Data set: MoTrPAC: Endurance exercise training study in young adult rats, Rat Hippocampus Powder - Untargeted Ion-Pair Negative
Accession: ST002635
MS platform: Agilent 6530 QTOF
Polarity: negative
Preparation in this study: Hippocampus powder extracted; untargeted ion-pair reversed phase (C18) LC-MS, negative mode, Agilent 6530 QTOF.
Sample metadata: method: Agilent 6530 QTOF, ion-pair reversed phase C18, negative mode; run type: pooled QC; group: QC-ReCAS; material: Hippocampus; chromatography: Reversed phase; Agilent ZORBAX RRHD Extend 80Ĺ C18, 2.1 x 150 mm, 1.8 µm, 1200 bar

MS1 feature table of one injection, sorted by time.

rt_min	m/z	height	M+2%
3.84	194.907	8.5e2	-
3.96	134.895	2.0e3	-
3.96	136.893	8.6e2	-
3.99	118.925	8.6e2	-
4.02	658.941	6.6e2	-
4.04	687.912	8.8e2	-
4.04	374.991	6.5e2	-
4.04	640.969	6.1e2	-
4.06	217.003	1.2e3	-
4.06	199.851	1.0e3	-
4.06	159.940	8.4e2	-
4.06	474.969	6.1e2	-
4.07	529.925	9.3e2	-
4.07	576.939	7.8e2	-
4.07	504.999	7.3e2	-
4.07	638.972	6.3e2	-
4.07	694.911	6.3e2	-
4.09	130.944	1.7e3	-
4.09	498.983	6.8e2	-
4.11	511.951	7.8e2	-
4.11	705.887	7.0e2	-
4.11	580.982	5.6e2	-
4.12	141.016	6.9e2	-
4.12	201.957	6.4e2	-
4.12	629.877	5.8e2	-
4.14	99.926	1.2e3	-
4.14	692.917	6.3e2	-
4.14	610.913	5.8e2	-
4.16	598.957	8.6e2	-
4.16	556.971	7.2e2	-
4.24	199.851	7.3e2	-
4.26	231.955	1.9e3	-
4.26	132.030	1.1e3	-
4.31	115.921	5.7e2	-
4.34	266.947	1.9e3	-
4.34	165.006	1.3e3	-
4.36	1122.958	6.9e2	-
4.36	199.852	5.5e2	-
4.37	167.022	1.0e3	-
4.39	183.016	1.4e3	-
4.41	197.032	1.1e3	-
4.46	965.999	5.9e2	-
4.47	134.896	8.4e2	-
4.47	638.968	5.6e2	-
4.51	730.935	6.7e2	-
4.57	605.910	7.7e2	-
4.57	435.966	6.0e2	-
4.61	117.930	7.2e2	-
4.62	429.949	8.2e2	-
4.62	165.006	7.4e2	-
4.64	529.926	1.0e3	-
4.64	504.040	7.1e2	-
4.66	619.000	6.5e2	-
4.66	586.045	6.4e2	-
4.66	718.984	6.3e2	-
4.66	634.971	5.8e2	-
4.67	141.017	1.2e3	-
4.67	611.928	6.9e2	-
4.67	234.976	6.9e2	-
4.67	715.955	6.8e2	-
4.67	486.068	6.7e2	-
4.67	167.022	6.4e2	-
4.69	1080.942	8.2e2	-
4.69	404.063	6.0e2	-
4.71	199.851	7.7e2	-
4.71	734.925	6.3e2	-
4.72	134.895	9.0e2	-
4.72	1122.959	6.8e2	-
4.72	811.904	5.8e2	-
4.76	201.959	7.1e2	-
4.77	1052.945	5.5e2	-
4.79	558.971	5.9e2	-
4.80	941.874	5.9e2	-
4.82	598.957	6.3e2	-
4.85	605.035	1.1e3	-
4.85	625.871	6.5e2	-
4.87	547.120	2.4e3	-
4.87	291.989	6.9e2	-
4.87	620.998	6.8e2	-
4.87	671.875	6.0e2	-
4.89	556.968	1.1e3	-
4.90	638.976	1.0e3	-
4.90	428.027	9.4e2	-
4.90	632.961	6.6e2	-
4.92	487.099	2.1e3	-
4.92	687.910	9.3e2	-
4.92	650.932	7.0e2	-
4.94	652.930	8.5e2	-
4.95	574.947	8.8e2	-
4.97	556.974	1.0e3	-
4.97	569.103	9.6e2	-
4.97	480.983	7.9e2	-
4.97	905.835	6.8e2	-
4.97	771.882	6.6e2	-
4.97	618.931	5.8e2	-
4.97	674.940	5.7e2	-
4.99	511.952	9.0e2	-
4.99	631.953	8.7e2	-
4.99	574.954	8.6e2	-
4.99	811.893	6.5e2	-
4.99	675.955	5.9e2	-
4.99	692.917	5.7e2	-
4.99	201.957	5.5e2	-
5.00	593.953	6.4e2	-
5.02	656.946	7.2e2	-
5.04	159.939	1.4e3	-
5.04	611.926	9.9e2	-
5.04	299.005	7.9e2	-
5.04	531.980	6.8e2	-
5.04	580.984	6.3e2	-
5.04	906.849	6.0e2	-
5.05	474.967	6.0e2	-
5.05	504.934	6.0e2	-
5.07	705.895	8.2e2	-
5.09	576.939	8.8e2	-
5.09	737.975	6.0e2	-
5.10	99.926	1.7e3	-
5.10	498.985	8.2e2	-
5.10	291.988	7.6e2	-
5.10	531.920	7.5e2	-
5.12	556.971	8.9e2	-
5.14	693.925	7.2e2	-
5.14	824.865	5.5e2	-
5.15	425.082	2.1e3	-
5.15	769.910	9.1e2	-
5.15	655.975	6.0e2	-
5.17	217.003	1.5e3	-
5.17	463.020	9.6e2	-
5.17	447.061	6.0e2	-
5.19	132.924	8.7e2	-
5.20	216.855	9.6e2	-
5.22	134.895	1.1e3	-
5.22	823.843	6.6e2	-
5.22	805.881	5.6e2	-
5.24	611.926	9.4e2	-
5.24	234.977	8.3e2	-
5.24	778.828	6.4e2	-
5.24	557.978	6.0e2	-
5.25	650.929	6.7e2	-
5.25	782.854	6.6e2	-
5.25	806.828	6.4e2	-
5.25	736.923	6.0e2	-
5.27	445.054	1.5e3	-
5.27	668.938	7.6e2	-
5.27	966.000	5.7e2	-
5.29	586.935	8.1e2	-
5.30	593.953	8.9e2	-
5.30	744.922	8.1e2	-
5.30	480.982	7.5e2	-
5.30	689.914	7.2e2	-
5.30	662.923	6.5e2	-
5.30	809.901	6.1e2	-
5.32	529.925	1.2e3	-
5.32	734.898	6.0e2	-
5.34	199.852	6.6e2	-
5.34	638.968	6.4e2	-
5.34	447.922	6.3e2	-
5.37	603.907	6.4e2	-
5.39	612.918	6.7e2	-
5.40	803.872	5.5e2	-
5.42	491.964	8.3e2	-
5.42	735.919	6.5e2	-
5.44	504.935	9.6e2	-
5.47	955.967	7.0e2	-
5.47	622.902	6.3e2	-
5.49	527.921	6.8e2	-
5.50	573.967	7.6e2	-
5.52	687.912	8.2e2	-
5.52	760.877	6.1e2	-
5.52	740.872	6.0e2	-
5.52	668.934	5.8e2	-
5.52	706.884	5.6e2	-
5.54	547.082	1.0e3	-
5.55	273.037	1.3e3	-
5.59	234.977	8.0e2	-
5.60	720.883	6.0e2	-
5.60	531.975	5.8e2	-
5.62	130.945	2.1e3	-
5.64	201.957	1.0e3	-
5.64	648.917	6.3e2	-
5.65	159.942	1.1e3	-
5.65	485.031	9.8e2	-
5.65	965.997	7.1e2	-
5.65	687.908	6.3e2	-
5.65	511.952	6.2e2	-
5.65	790.887	5.5e2	-
5.67	521.045	1.0e3	-
5.67	1052.948	9.3e2	-
5.67	1080.942	5.5e2	-
5.69	291.989	7.8e2	-
5.69	554.985	7.4e2	-
5.69	824.857	6.1e2	-
5.69	918.784	5.6e2	-
5.69	662.984	5.5e2	-
5.70	439.044	1.3e3	-
5.70	382.030	1.3e3	-
5.70	733.934	6.3e2	-
5.70	573.969	6.1e2	-
5.72	628.920	7.5e2	-
5.72	474.967	6.9e2	-
